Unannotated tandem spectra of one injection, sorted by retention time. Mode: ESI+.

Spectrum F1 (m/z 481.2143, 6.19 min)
m/e: 481.2132, 241.1435, 375.2443, 419.2648, 188.0990, 401.2672, 402.2302, 185.9245, 331.2153, 225.1552, 313.1942, 349.0756, 252.0918, 375.2054, 243.1624, 220.8777, 291.2416, 287.1836, 332.2243, 165.0581, 331.1000, 357.1700
norm. int.: 100, 40, 31, 25, 19, 16, 16, 16, 15, 15, 14, 14, 13, 13, 12, 12, 12, 11, 11, 11, 11, 11

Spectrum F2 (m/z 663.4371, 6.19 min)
m/e: 661.4269, 663.4395, 145.0612, 339.1655, 217.1584, 430.7609, 544.3137, 177.1629, 371.1679, 135.1244, 161.0934, 113.0498, 162.1340, 384.3018, 235.1875, 645.3840, 341.2064, 643.3935, 353.1804, 340.1588, 351.1586, 530.7855
norm. int.: 100, 66, 55, 34, 30, 29, 29, 27, 27, 26, 25, 24, 24, 24, 24, 24, 23, 23, 22, 22, 22, 22

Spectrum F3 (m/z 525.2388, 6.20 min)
m/e: 525.2404, 445.2846, 375.2445, 287.1862, 419.2697, 261.1742, 522.5981, 523.3590, 313.1994, 505.3584, 243.1658, 331.2086, 427.2877, 233.0713, 351.2967, 523.5963, 175.0949, 228.0922, 234.0762, 446.2932, 489.3747, 522.3991
norm. int.: 100, 36, 23, 19, 18, 15, 15, 12, 11, 11, 10, 10, 10, 10, 10, 10, 9, 9, 9, 9, 9, 9

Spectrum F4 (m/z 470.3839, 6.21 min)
m/e: 470.3845, 85.0269, 109.0999, 402.2502, 95.0502, 125.0779, 144.1026, 436.6999, 435.7932, 118.0826, 424.2797, 437.1870, 113.0582, 121.0979, 295.2178, 369.3112, 98.9829, 161.1313, 468.2285, 467.7718, 179.1419, 195.0963
norm. int.: 100, 15, 10, 8, 7, 7, 7, 7, 6, 6, 6, 6, 6, 6, 6, 6, 5, 5, 5, 5, 5, 5

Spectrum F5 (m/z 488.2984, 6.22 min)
m/e: 407.3365, 408.3359, 239.1518, 257.2415, 89.0590, 453.3694, 336.2109, 240.1518, 319.1573, 121.0550, 367.2832, 283.1522, 371.2475, 422.2639, 425.2853, 301.2627, 428.5153, 98.1051, 127.1106, 301.0945, 243.1640, 314.2751
norm. int.: 100, 28, 27, 22, 17, 17, 15, 14, 14, 14, 13, 13, 13, 13, 13, 12, 12, 12, 12, 12, 11, 11

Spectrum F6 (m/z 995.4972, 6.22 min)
m/e: 531.2552, 532.2637, 487.2270, 995.5012, 488.2344, 411.3135, 533.2448, 595.3523, 413.1632, 491.5092, 371.1629, 677.2888, 258.1992, 531.3656, 593.3472, 991.5281, 649.3527, 993.5170, 175.1107, 373.1635, 412.2893, 531.1021
norm. int.: 100, 35, 31, 24, 16, 13, 11, 8, 8, 8, 8, 8, 7, 7, 7, 7, 7, 7, 7, 7, 7, 6

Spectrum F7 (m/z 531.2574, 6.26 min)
m/e: 531.2571, 451.3585, 529.3582, 411.3126, 275.1546, 276.1748, 520.6434, 529.1525, 89.0588, 449.2691, 257.1471, 429.5128, 451.3102, 135.1227, 408.2871, 223.0551, 283.1785, 260.1577, 265.0987, 293.1725, 323.1897, 370.9888
norm. int.: 100, 12, 5, 5, 5, 4, 4, 4, 4, 4, 4, 4, 4, 3, 3, 3, 3, 3, 3, 3, 3, 3

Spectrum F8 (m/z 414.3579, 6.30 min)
m/e: 414.3573, 85.0255, 251.1628, 86.0329, 412.3515, 371.1616, 95.0850, 175.1069, 112.0629, 259.2047, 269.1249, 324.3257, 85.0071, 289.1921, 255.1615, 236.1073, 353.2735, 383.1583, 144.1032, 235.2482, 237.2194, 319.2850
norm. int.: 100, 12, 11, 10, 10, 9, 9, 9, 8, 8, 8, 8, 7, 7, 7, 7, 7, 7, 7, 7, 7, 7

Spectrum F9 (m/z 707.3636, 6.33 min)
m/e: 707.3622, 587.4109, 588.4131, 607.4244, 589.4142, 309.1331, 243.1128, 606.4316, 603.4003, 705.4297, 283.1132, 183.1030, 347.1654, 587.2985, 604.4143, 237.0784, 536.3326, 385.2859, 317.1537, 444.1960, 451.2175, 476.1906
norm. int.: 100, 17, 8, 5, 3, 3, 3, 2, 2, 2, 2, 2, 2, 2, 2, 2, 2, 2, 2, 2, 2, 2

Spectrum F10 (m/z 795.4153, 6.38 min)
m/e: 795.4135, 675.4616, 696.5067, 631.4333, 791.4100, 690.8716, 695.4868, 676.4771, 779.4476, 195.0042, 606.2266, 694.4756, 229.0794, 486.3212, 239.0848, 452.3345, 777.7770, 565.1891, 771.3589, 397.1811, 463.2423, 587.4068
norm. int.: 100, 16, 9, 7, 6, 6, 6, 6, 5, 5, 5, 5, 5, 5, 5, 5, 5, 5, 5, 4, 4, 4

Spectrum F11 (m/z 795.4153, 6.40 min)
m/e: 795.4109, 675.4643, 694.4741, 676.4662, 715.5222, 207.1371, 790.4525, 467.7625, 695.4777, 374.1948, 466.6864, 595.2737, 715.5701, 306.1813, 452.4024, 691.1492, 97.0996, 419.2405, 792.5031, 793.5070, 359.2160, 715.4705
norm. int.: 100, 22, 10, 8, 7, 4, 4, 4, 4, 3, 3, 3, 3, 3, 3, 3, 3, 3, 3, 3, 3, 3

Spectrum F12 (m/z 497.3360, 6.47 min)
m/e: 497.3415, 429.2798, 362.2160, 95.0852, 291.1245, 139.0545, 346.6800, 388.2598, 446.7845, 495.3587, 161.1137, 271.0826, 121.1011, 180.0815, 473.3014, 273.1193, 281.9740, 327.1946, 382.2590, 196.1716, 198.1374, 309.2070
norm. int.: 100, 20, 14, 13, 13, 13, 13, 13, 12, 12, 12, 12, 12, 12, 12, 11, 11, 11, 11, 11, 11, 11

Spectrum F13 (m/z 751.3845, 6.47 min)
m/e: 751.3906, 631.4501, 457.3498, 458.3477, 648.4652, 749.4587, 424.1897, 632.4289, 224.1485, 385.1965, 588.4388, 651.4478, 677.3773, 550.3053, 196.0963, 439.1798, 603.8130, 293.9192, 133.0590, 260.2450, 273.1588, 291.2690
norm. int.: 100, 23, 15, 13, 12, 12, 11, 11, 10, 10, 10, 10, 10, 9, 8, 8, 8, 8, 8, 8, 8, 7

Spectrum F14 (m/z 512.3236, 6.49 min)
m/e: 512.3235, 498.3497, 397.2571, 177.1120, 509.3820, 116.0186, 165.1272, 189.0987, 287.0122, 492.2777, 498.3167, 349.2856, 510.3432, 162.0245, 309.1718, 493.3918, 89.0552, 437.0579, 223.1417, 405.2794, 445.2729, 469.1985
norm. int.: 100, 35, 33, 30, 27, 25, 24, 24, 24, 23, 23, 22, 22, 21, 21, 21, 21, 21, 19, 19, 19, 19

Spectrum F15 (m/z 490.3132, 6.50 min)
m/e: 490.3105, 487.2359, 133.0872, 162.0249, 488.2267, 459.2313, 144.0795, 360.2363, 99.1216, 487.8076, 361.1516, 407.2663, 212.0675, 488.3531, 239.1375, 301.2811, 471.3492, 487.3019, 280.0876, 316.2254, 338.2332, 408.3280
norm. int.: 100, 21, 20, 19, 15, 14, 12, 12, 12, 12, 11, 11, 11, 11, 11, 11, 11, 11, 10, 10, 9, 9

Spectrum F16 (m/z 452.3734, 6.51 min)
m/e: 452.3723, 433.1929, 144.1008, 134.1037, 284.2117, 221.0284, 355.2783, 450.7900, 379.1653, 359.1820, 111.1202, 277.0028, 85.1008, 175.1553, 415.1809, 213.2172, 291.1766, 388.7411, 123.1144, 133.0886, 177.1104, 211.0910
norm. int.: 100, 37, 26, 18, 17, 16, 16, 16, 15, 14, 13, 13, 13, 13, 13, 12, 12, 12, 12, 12, 11, 11

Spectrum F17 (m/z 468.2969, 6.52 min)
m/e: 468.2984, 130.0513, 451.3567, 89.0575, 177.1137, 173.0531, 451.2010, 147.0715, 213.2230, 305.2237, 465.2806, 299.2585, 90.0596, 392.1922, 465.7908, 175.1474, 319.2138, 129.0532, 308.1707, 113.1322, 133.0657, 263.1794
norm. int.: 100, 30, 25, 20, 20, 19, 17, 16, 16, 16, 15, 14, 13, 13, 13, 12, 12, 12, 12, 11, 11, 11

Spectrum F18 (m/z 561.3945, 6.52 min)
m/e: 561.3961, 558.3123, 201.1591, 379.2855, 179.0510, 429.3085, 464.2545, 314.0684, 85.1008, 219.0934, 245.1365, 446.0837, 233.0724, 333.2010, 345.1607, 461.2386, 306.2091, 558.8442, 525.3115, 559.3734, 483.3484, 559.3636
norm. int.: 100, 9, 7, 7, 7, 7, 7, 6, 6, 6, 6, 6, 5, 5, 5, 5, 5, 5, 5, 5, 5, 5

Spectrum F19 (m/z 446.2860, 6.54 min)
m/e: 446.2815, 97.0996, 444.3377, 425.3300, 196.0765, 265.0178, 111.1163, 215.1788, 443.2702, 190.0445, 316.1188, 111.0806, 197.0565, 395.1241, 427.3119, 107.0811, 281.1582, 245.1397, 258.9932, 435.2898, 239.1712, 295.1628
norm. int.: 100, 27, 26, 26, 25, 25, 24, 24, 24, 23, 23, 22, 22, 22, 22, 21, 21, 20, 20, 20, 19, 19

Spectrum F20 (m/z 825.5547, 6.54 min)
m/e: 825.5541, 821.4532, 303.1399, 822.5413, 516.1050, 103.0861, 501.2458, 458.2094, 822.0153, 89.0683, 501.4214, 399.2557, 560.3236, 473.3526, 265.1572, 513.3129, 177.1058, 273.1616, 463.2983, 545.2659, 805.4332, 266.2577
norm. int.: 100, 4, 4, 4, 3, 3, 3, 3, 3, 3, 3, 3, 3, 3, 2, 2, 2, 2, 2, 2, 2, 2

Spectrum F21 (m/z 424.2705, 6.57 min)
m/e: 424.2692, 324.3284, 129.0659, 389.2006, 149.1356, 407.1593, 147.1118, 117.0158, 197.1124, 277.1487, 386.1813, 263.1794, 300.1859, 422.2889, 229.1789, 101.0660, 107.0831, 231.1942, 247.2425, 412.4504, 259.2399, 279.2213
norm. int.: 100, 57, 53, 43, 41, 41, 38, 37, 32, 32, 32, 30, 30, 30, 29, 28, 28, 28, 28, 28, 27, 27

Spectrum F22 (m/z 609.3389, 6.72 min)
m/e: 609.3411, 531.3902, 607.3735, 607.3303, 297.2377, 161.1189, 510.4058, 137.0956, 325.2007, 419.3395, 447.0866, 338.1034, 493.1581, 606.5228, 99.1138, 561.2965, 221.1385, 225.1008, 267.2015, 298.1992, 301.1176, 313.2510
norm. int.: 100, 12, 6, 4, 4, 3, 3, 3, 3, 3, 3, 2, 2, 2, 2, 2, 2, 2, 2, 2, 2, 2

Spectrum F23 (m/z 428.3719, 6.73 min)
m/e: 428.3741, 127.1512, 133.0683, 147.0790, 410.3149, 329.0418, 424.1736, 111.1166, 241.9888, 328.9082, 85.0318, 129.0649, 311.2557, 369.1472, 242.2026, 290.1487, 426.3594, 170.0955, 411.3622, 253.2888, 382.1776, 152.1718
norm. int.: 100, 16, 16, 16, 15, 14, 14, 14, 14, 14, 13, 13, 13, 13, 13, 13, 13, 12, 12, 12, 12, 11

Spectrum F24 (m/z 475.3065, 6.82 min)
m/e: 475.3061, 153.0597, 473.3409, 298.1677, 420.2486, 464.8251, 464.3107, 89.0646, 177.1198, 388.7179, 472.2963, 178.1171, 311.2481, 457.3212, 206.0353, 472.2531, 265.1690, 367.2588, 472.1838, 107.0832, 133.0789, 149.1260
norm. int.: 100, 19, 17, 15, 15, 13, 12, 12, 11, 11, 11, 10, 10, 10, 10, 10, 9, 9, 9, 9, 9, 9

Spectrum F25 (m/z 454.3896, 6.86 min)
m/e: 454.3872, 85.0259, 95.0865, 330.2055, 379.1600, 375.2477, 331.1978, 413.2945, 147.1168, 430.1699, 245.1835, 289.2037, 103.0397, 230.0755, 275.2724, 221.1145, 335.7581, 393.1279, 97.0978, 203.0335, 395.3224, 406.2621
norm. int.: 100, 14, 12, 12, 11, 10, 9, 9, 8, 7, 7, 7, 7, 7, 7, 7, 7, 7, 6, 6, 6, 6

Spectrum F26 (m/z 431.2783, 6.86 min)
m/e: 431.2818, 428.7749, 87.0445, 83.0866, 429.2067, 109.1040, 420.7796, 298.1643, 429.2528, 79.0559, 89.0531, 151.1012, 232.0249, 327.1979, 95.0851, 377.2099, 239.1529, 285.1730, 347.1656, 142.9391, 177.1086, 289.1653
norm. int.: 100, 41, 32, 31, 29, 28, 28, 27, 26, 25, 25, 25, 25, 25, 23, 21, 19, 19, 19, 18, 18, 18

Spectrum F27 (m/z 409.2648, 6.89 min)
m/e: 409.2603, 274.8857, 102.0575, 325.2620, 407.2738, 143.0461, 250.9829, 321.1059, 407.7643, 313.1409, 216.0063, 368.1215, 242.1152, 316.1860, 407.2176, 338.1852, 393.2183, 121.0921, 375.2126, 311.1952, 270.2335, 393.3009
norm. int.: 100, 25, 23, 23, 23, 21, 19, 19, 18, 17, 17, 16, 14, 14, 14, 13, 13, 12, 12, 12, 9, 9

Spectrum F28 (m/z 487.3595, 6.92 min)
m/e: 487.3608, 184.0730, 427.2072, 485.2850, 315.2338, 485.3307, 351.2958, 450.2485, 250.2480, 388.3089, 266.1338, 305.1573, 409.2088, 223.0400, 161.1411, 227.1633, 285.1657, 347.0721, 239.1708, 453.3174, 218.2009, 283.2085
norm. int.: 100, 16, 9, 9, 7, 7, 6, 6, 6, 6, 6, 6, 6, 5, 5, 5, 5, 5, 5, 5, 4, 4

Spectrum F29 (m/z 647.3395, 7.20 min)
m/e: 647.3426, 527.3919, 567.3830, 293.1804, 528.3929, 195.0600, 440.3348, 239.0846, 265.1009, 568.3857, 181.1255, 483.3665, 227.1012, 266.1145, 234.1507, 282.1750, 327.1526, 351.1480, 404.3145, 645.4172, 323.2556, 96.0939
norm. int.: 100, 9, 3, 3, 2, 2, 2, 1, 1, 1, 1, 1, 1, 1, 1, 1, 1, 1, 1, 1, 1, 1

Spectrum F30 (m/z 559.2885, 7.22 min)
m/e: 559.2887, 479.3330, 479.3907, 439.3388, 283.1734, 455.3342, 556.3517, 556.5161, 557.3816, 267.1844, 313.1338, 273.1384, 511.7210, 456.3267, 479.7865, 261.1383, 391.2695, 497.3135, 416.2771, 265.1612, 553.9258, 265.1116
norm. int.: 100, 6, 5, 4, 3, 3, 3, 3, 3, 2, 2, 2, 2, 2, 2, 2, 2, 2, 2, 2, 2, 2

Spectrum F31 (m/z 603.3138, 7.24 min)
m/e: 603.3134, 471.3602, 483.3689, 523.4208, 523.3578, 439.3418, 484.3645, 524.3586, 383.2557, 566.3073, 584.4253, 235.0711, 583.4127, 230.0994, 177.1143, 297.2088, 558.3688, 472.3676, 600.8989, 323.2578, 393.3131, 110.1025
norm. int.: 100, 15, 12, 9, 8, 6, 6, 5, 4, 4, 4, 4, 4, 4, 4, 4, 4, 4, 4, 4, 4, 3

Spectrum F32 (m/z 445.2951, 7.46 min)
m/e: 445.2958, 89.0602, 166.0805, 441.2729, 212.1342, 151.0975, 162.1162, 177.0954, 85.1018, 133.0882, 329.6896, 278.0914, 141.1685, 232.1220, 434.8078, 363.3423, 442.7950, 329.1895, 393.2188, 149.0239, 231.9491, 283.1790
norm. int.: 100, 12, 11, 10, 10, 9, 9, 9, 9, 9, 9, 8, 8, 8, 8, 7, 7, 7, 7, 7, 7, 7

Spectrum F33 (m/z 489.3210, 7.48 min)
m/e: 489.3170, 487.3265, 487.2888, 243.2075, 232.1281, 459.2587, 203.1896, 211.2389, 133.0818, 180.1028, 189.0385, 321.2027, 486.3000, 127.1084, 151.1098, 173.1110, 177.1166, 245.1929, 487.3922, 178.1172, 218.9728, 355.1892
norm. int.: 100, 68, 32, 28, 26, 26, 25, 24, 23, 22, 21, 21, 21, 20, 20, 18, 18, 18, 18, 17, 17, 17

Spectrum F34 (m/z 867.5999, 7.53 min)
m/e: 867.5978, 863.6741, 405.2790, 647.2478, 580.3071, 278.1244, 419.2040, 558.8821, 859.4304, 864.6343, 497.2030, 497.2874, 797.4672, 603.1616, 277.0859, 387.1018, 513.3491, 608.4062, 177.1138, 437.2407, 581.2765, 359.1030
norm. int.: 100, 16, 15, 14, 14, 13, 12, 12, 12, 12, 11, 11, 11, 11, 10, 10, 10, 10, 10, 10, 9, 9

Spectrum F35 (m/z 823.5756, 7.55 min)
m/e: 823.5768, 95.0501, 635.3461, 705.7809, 116.0742, 819.6476, 119.0844, 193.0183, 457.1805, 479.1851, 581.7327, 705.5058, 191.1360, 595.3858, 782.4277, 303.2301, 736.4432, 161.1185, 305.2413, 395.2740, 446.3195, 451.2936
norm. int.: 100, 11, 10, 9, 8, 8, 8, 7, 7, 7, 7, 7, 7, 6, 6, 6, 6, 6, 6, 6, 6, 6

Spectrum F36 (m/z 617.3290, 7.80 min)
m/e: 617.3314, 497.3750, 265.1024, 327.2305, 537.4222, 197.1938, 428.3636, 615.2849, 336.1817, 537.3786, 537.4637, 498.3727, 535.3605, 357.2076, 421.2906, 538.4362, 219.0996, 284.1215, 381.3445, 217.1496, 254.1545, 283.1089
norm. int.: 100, 13, 4, 4, 4, 3, 3, 3, 3, 3, 3, 3, 3, 3, 3, 3, 3, 3, 3, 3, 3, 3

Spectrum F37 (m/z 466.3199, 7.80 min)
m/e: 466.3189, 173.1513, 407.3282, 81.0319, 177.1140, 201.1114, 464.4370, 175.1292, 117.0925, 115.1109, 464.3431, 273.1587, 423.1607, 343.3064, 87.0334, 367.2133, 184.8941, 247.1834, 282.8306, 456.3085, 247.9135, 267.1491
norm. int.: 100, 15, 11, 10, 10, 9, 9, 9, 9, 8, 8, 7, 7, 7, 6, 6, 6, 6, 6, 6, 6, 6

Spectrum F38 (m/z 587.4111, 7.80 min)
m/e: 587.4146, 569.4880, 568.4933, 280.2633, 208.2252, 250.2802, 187.1512, 268.2623, 263.2348, 295.2556, 318.0768, 177.1113, 326.2693, 501.2259, 207.0200, 225.1603, 313.2542, 266.2353, 452.0432, 306.9908, 463.2715, 551.4933
norm. int.: 100, 12, 12, 9, 8, 8, 7, 7, 7, 6, 6, 6, 6, 6, 6, 6, 6, 5, 5, 5, 5, 5

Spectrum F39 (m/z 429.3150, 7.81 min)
m/e: 429.3162, 326.2960, 268.3013, 427.3404, 130.0485, 280.3054, 84.0515, 283.2126, 412.2975, 158.9747, 242.0319, 144.0293, 116.0229, 283.2461, 326.3449, 230.2055, 316.3034, 337.2671, 123.1146, 109.1374, 307.2630, 391.3493
norm. int.: 100, 33, 22, 18, 9, 9, 9, 8, 8, 8, 8, 7, 7, 7, 7, 6, 6, 6, 6, 6, 6, 6

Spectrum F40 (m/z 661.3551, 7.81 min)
m/e: 661.3552, 541.4066, 542.4031, 557.3992, 265.1439, 240.0802, 239.0889, 341.2680, 621.4174, 587.4375, 83.0864, 536.3502, 617.4473, 117.0920, 185.0805, 641.4385, 265.1017, 523.3638, 581.3917, 220.8683, 263.1404, 537.4346
norm. int.: 100, 11, 8, 4, 3, 3, 3, 3, 3, 3, 2, 2, 2, 2, 2, 2, 2, 2, 2, 2, 2, 2

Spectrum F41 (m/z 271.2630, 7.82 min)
m/e: 101.0599, 253.1579, 127.1552, 109.0642, 235.2480, 240.2222, 81.0693, 151.1437, 111.0805, 167.1443, 255.1612, 117.0868, 263.0467, 199.1669, 255.2344, 225.0252, 131.0995, 202.8713, 193.1453, 195.1793, 268.8339
norm. int.: 100, 64, 62, 60, 60, 56, 53, 53, 51, 51, 51, 45, 45, 42, 42, 40, 38, 36, 35, 33, 15

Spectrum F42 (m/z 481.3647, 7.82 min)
m/e: 481.3652, 463.3943, 479.3481, 97.0995, 207.0051, 310.2610, 215.1785, 275.0835, 326.2900, 381.3123, 239.1462, 193.1232, 478.3434, 99.1174, 479.7425, 170.9947, 350.2887, 462.3551, 465.3531, 104.1035, 439.3747, 465.2801
norm. int.: 100, 13, 13, 11, 11, 10, 9, 9, 9, 9, 8, 8, 7, 7, 7, 7, 7, 6, 6, 6, 6, 5

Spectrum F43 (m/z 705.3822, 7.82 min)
m/e: 705.3810, 585.4292, 586.4354, 239.0893, 405.2784, 470.3498, 349.1900, 394.3204, 541.4077, 139.1476, 309.1220, 396.7800, 702.5720, 404.1566, 537.3804, 587.4448, 703.4637, 243.2628, 241.1367, 325.2046, 250.2575, 617.3187
norm. int.: 100, 14, 6, 5, 4, 3, 3, 3, 3, 3, 3, 3, 3, 3, 3, 3, 3, 3, 3, 2, 2, 2

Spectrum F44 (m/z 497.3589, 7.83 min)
m/e: 497.3572, 381.2769, 495.3563, 423.2827, 494.5671, 439.3210, 379.2503, 382.2716, 165.0833, 383.4619, 495.0641, 183.1134, 186.8920, 219.1285, 415.2657, 135.0415, 289.0496, 480.4494, 151.8521, 356.2550, 437.3021, 438.3180
norm. int.: 100, 64, 50, 23, 22, 17, 16, 13, 12, 11, 11, 11, 11, 10, 9, 9, 9, 9, 9, 8, 8, 8

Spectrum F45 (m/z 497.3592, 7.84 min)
m/e: 497.3601, 381.2755, 495.3604, 382.2788, 424.2823, 479.4027, 94.0721, 361.2304, 372.2864, 344.9645, 494.5703, 271.1574, 395.2822, 242.0314, 423.2878, 270.3160, 312.2041, 177.1136, 482.4160, 365.3031, 410.3096, 377.3293
norm. int.: 100, 91, 42, 29, 19, 19, 18, 18, 18, 18, 18, 17, 17, 16, 16, 16, 14, 13, 13, 13, 12, 12

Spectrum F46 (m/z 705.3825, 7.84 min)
m/e: 705.3821, 585.4311, 586.4315, 604.4396, 145.1113, 192.1421, 251.1752, 423.3360, 703.4881, 124.9908, 265.1097, 469.3401, 305.1123, 585.3450, 307.1541, 517.3948, 243.1418, 269.1541, 382.2659, 405.3147, 284.2519, 306.1568
norm. int.: 100, 13, 9, 7, 6, 5, 5, 5, 4, 4, 4, 4, 4, 4, 4, 4, 4, 4, 4, 4, 4, 4

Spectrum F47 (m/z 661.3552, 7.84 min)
m/e: 661.3566, 542.4192, 541.4041, 545.3678, 175.1315, 283.0981, 568.3894, 217.1609, 389.2561, 438.7783, 113.0580, 573.2997, 619.3345, 419.1751, 407.3219, 519.2628, 611.3022, 622.4161, 476.3379, 642.5844, 195.0598, 364.2495
norm. int.: 100, 16, 12, 6, 6, 6, 6, 6, 6, 6, 5, 5, 5, 5, 5, 5, 5, 5, 5, 5, 5, 5

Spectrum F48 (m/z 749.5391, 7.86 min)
m/e: 749.5391, 629.4568, 663.3613, 728.8852, 196.0959, 746.5177, 231.1971, 283.1125, 630.4562, 299.2653, 273.8959, 669.5048, 441.2387, 341.2351, 349.1977, 390.2068, 173.1552, 400.4222, 450.3418, 728.5680, 175.1247, 571.1655
norm. int.: 100, 12, 7, 7, 7, 6, 6, 6, 6, 6, 5, 5, 5, 5, 5, 5, 5, 5, 5, 5, 5, 4

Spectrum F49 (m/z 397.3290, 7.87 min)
m/e: 397.3258, 382.4025, 85.0309, 144.0792, 365.3830, 296.2927, 307.3007, 395.2030, 320.2463, 364.3940, 338.3828, 95.0850, 256.8438, 327.2658, 352.3904, 244.2267, 379.3357, 380.3954
norm. int.: 100, 27, 18, 18, 17, 16, 12, 11, 10, 10, 9, 9, 8, 7, 7, 7, 7, 5

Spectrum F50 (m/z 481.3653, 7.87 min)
m/e: 481.3635, 436.2290, 380.4070, 259.1180, 133.0909, 422.2795, 369.2532, 465.1516, 298.2617, 264.2660, 101.0720, 479.3422, 295.0633, 347.2096, 443.2531, 153.0767, 377.7162, 291.2071, 462.2869, 463.3994, 208.0006, 440.1225
norm. int.: 100, 33, 31, 28, 27, 25, 24, 24, 23, 22, 21, 21, 20, 20, 20, 19, 19, 18, 18, 16, 15, 15

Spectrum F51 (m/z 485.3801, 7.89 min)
m/e: 485.3789, 218.9371, 89.0588, 483.3626, 164.9222, 482.2673, 482.3649, 354.1534, 466.1099, 473.7033, 320.2178, 101.0560, 133.0794, 233.1179, 275.2125, 184.0811, 483.2212, 168.0932, 195.1238, 406.3616, 478.4569, 429.3353
norm. int.: 100, 17, 15, 15, 14, 13, 13, 12, 12, 12, 11, 11, 11, 10, 10, 10, 10, 10, 9, 9, 9, 9

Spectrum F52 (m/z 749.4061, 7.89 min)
m/e: 749.4055, 629.4581, 630.4528, 291.2131, 265.0889, 175.1315, 283.1062, 645.4600, 195.1043, 173.1578, 710.6082, 334.1612, 669.5032, 231.1851, 332.1765, 386.4160, 710.4171, 219.1434, 284.1176, 745.6151, 585.4373, 417.2935
norm. int.: 100, 8, 7, 7, 6, 6, 5, 5, 5, 5, 5, 4, 4, 4, 4, 4, 4, 4, 4, 4, 3, 3

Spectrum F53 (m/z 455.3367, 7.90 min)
m/e: 455.3338, 453.2929, 107.0892, 205.1955, 354.3311, 240.0835, 209.0129, 452.7412, 121.1052, 249.0368, 203.1751, 238.0973, 415.3025, 344.7907, 231.2063, 217.1198, 453.3474, 179.1842, 222.9480, 339.2288, 340.3381, 453.2202
norm. int.: 100, 10, 7, 7, 7, 6, 6, 5, 5, 5, 5, 5, 5, 5, 4, 4, 4, 4, 4, 4, 4, 4

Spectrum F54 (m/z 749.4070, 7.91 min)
m/e: 749.4096, 629.4571, 649.4818, 173.1739, 647.4689, 213.1245, 240.0932, 117.0845, 249.1315, 389.0676, 221.1353, 258.0201, 441.2437, 579.3485, 101.1102, 629.3873, 659.3270, 747.4774, 203.1698, 243.1189, 405.2513, 485.3476
norm. int.: 100, 16, 6, 5, 5, 5, 5, 5, 5, 5, 4, 4, 4, 4, 4, 4, 4, 4, 4, 4, 4, 4

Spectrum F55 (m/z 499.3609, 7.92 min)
m/e: 499.3626, 496.3419, 497.3451, 497.3600, 381.2832, 480.4544, 497.7720, 138.1373, 173.1555, 496.8335, 496.8584, 226.1385, 263.2283, 281.2609, 313.2823, 233.1791, 314.9942, 331.2269, 496.2226, 225.2200, 381.2433, 439.3132
norm. int.: 100, 40, 40, 40, 28, 23, 23, 22, 20, 20, 19, 17, 17, 16, 16, 16, 16, 15, 15, 14, 14, 14

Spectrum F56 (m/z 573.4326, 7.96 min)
m/e: 573.4331, 571.4080, 566.8675, 239.0514, 317.1717, 165.1067, 401.2284, 534.4716, 556.4232, 536.9883, 493.4185, 571.2856, 175.0817, 441.3400, 216.1003, 314.2772, 518.4655, 478.5320, 539.3768, 545.3735, 217.1877, 227.1038
norm. int.: 100, 8, 5, 5, 5, 5, 5, 4, 4, 4, 4, 4, 3, 3, 3, 3, 3, 3, 3, 3, 3, 3

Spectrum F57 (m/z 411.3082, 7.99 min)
m/e: 411.3095, 107.0701, 164.1561, 394.4064, 145.0995, 221.1973, 394.4359, 352.7611, 282.2814, 107.0914, 341.2466, 199.1448, 295.0261, 396.3999, 158.1095, 395.4174, 396.4084, 150.1443, 118.9693, 377.3955, 376.4019, 391.8219
norm. int.: 100, 12, 10, 10, 9, 7, 7, 6, 6, 6, 6, 5, 5, 5, 5, 5, 5, 4, 4, 4, 4, 3

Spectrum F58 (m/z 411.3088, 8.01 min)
m/e: 411.3066, 396.4243, 394.4096, 130.8674, 191.1528, 107.0710, 269.2561, 341.1918, 273.0765, 351.2968, 366.4086, 385.0988, 409.2865, 159.0979, 359.3677, 372.7639, 389.1974
norm. int.: 100, 19, 16, 9, 7, 6, 6, 6, 5, 4, 4, 4, 4, 4, 4, 4, 4

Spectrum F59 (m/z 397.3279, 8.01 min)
m/e: 397.3286, 85.0293, 382.4157, 177.1353, 353.1880, 391.8421, 168.0342, 174.9843, 375.1631, 395.3091, 352.1895, 191.0041, 177.9950, 217.0411, 394.3453, 203.1784, 255.2129, 98.9611, 209.0623, 388.6555, 297.2197, 111.1144
norm. int.: 100, 10, 9, 6, 6, 6, 6, 6, 6, 6, 5, 5, 4, 4, 4, 4, 4, 4, 4, 4, 4, 3

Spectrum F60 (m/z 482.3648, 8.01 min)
m/e: 173.1527, 81.0308, 214.1550, 175.1329, 185.0757, 482.3637, 371.2473, 117.0916, 463.4019, 133.0878, 479.3489, 411.3358, 97.0625, 102.0999, 185.1271, 115.1132, 169.1461, 310.2374, 174.1552, 249.2069, 369.2583, 313.3177
norm. int.: 100, 60, 46, 44, 36, 35, 31, 28, 25, 24, 23, 21, 21, 21, 20, 19, 19, 19, 18, 18, 18, 16

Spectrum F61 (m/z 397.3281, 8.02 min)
m/e: 397.3320, 382.4109, 201.1689, 164.0473, 371.2023, 373.0155, 373.2159, 251.0634, 184.8869, 296.2879, 383.8822, 394.9841, 384.2569, 284.7913, 362.1949, 268.7902, 395.7523, 394.7229, 352.4041, 95.0779
norm. int.: 100, 11, 9, 7, 6, 6, 6, 5, 4, 4, 4, 4, 4, 4, 4, 3, 3, 3, 3, 2

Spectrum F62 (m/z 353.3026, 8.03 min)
m/e: 353.3062, 331.3033, 314.3105, 125.0585, 259.2128, 164.1136, 299.2708, 231.1110, 111.0603, 313.3051, 350.8134
norm. int.: 100, 30, 23, 19, 18, 16, 16, 15, 12, 12, 12

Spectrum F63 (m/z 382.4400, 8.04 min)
m/e: 382.4422, 233.2320, 157.0280, 179.1801, 380.2932, 125.0964, 217.0421, 137.1381, 120.8826, 250.8804, 377.0805, 367.3448, 335.1472, 239.0156, 380.4330
norm. int.: 100, 14, 13, 11, 10, 9, 9, 9, 8, 8, 8, 7, 6, 5, 4

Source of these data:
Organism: Homo sapiens
Acquired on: maXis
Preparation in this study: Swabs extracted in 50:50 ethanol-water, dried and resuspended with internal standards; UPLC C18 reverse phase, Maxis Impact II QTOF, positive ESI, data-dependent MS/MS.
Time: Week 7
Material: skin swab, armpit
Clinical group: healthy
Method: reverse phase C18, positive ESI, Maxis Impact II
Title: Lululemon clothes study
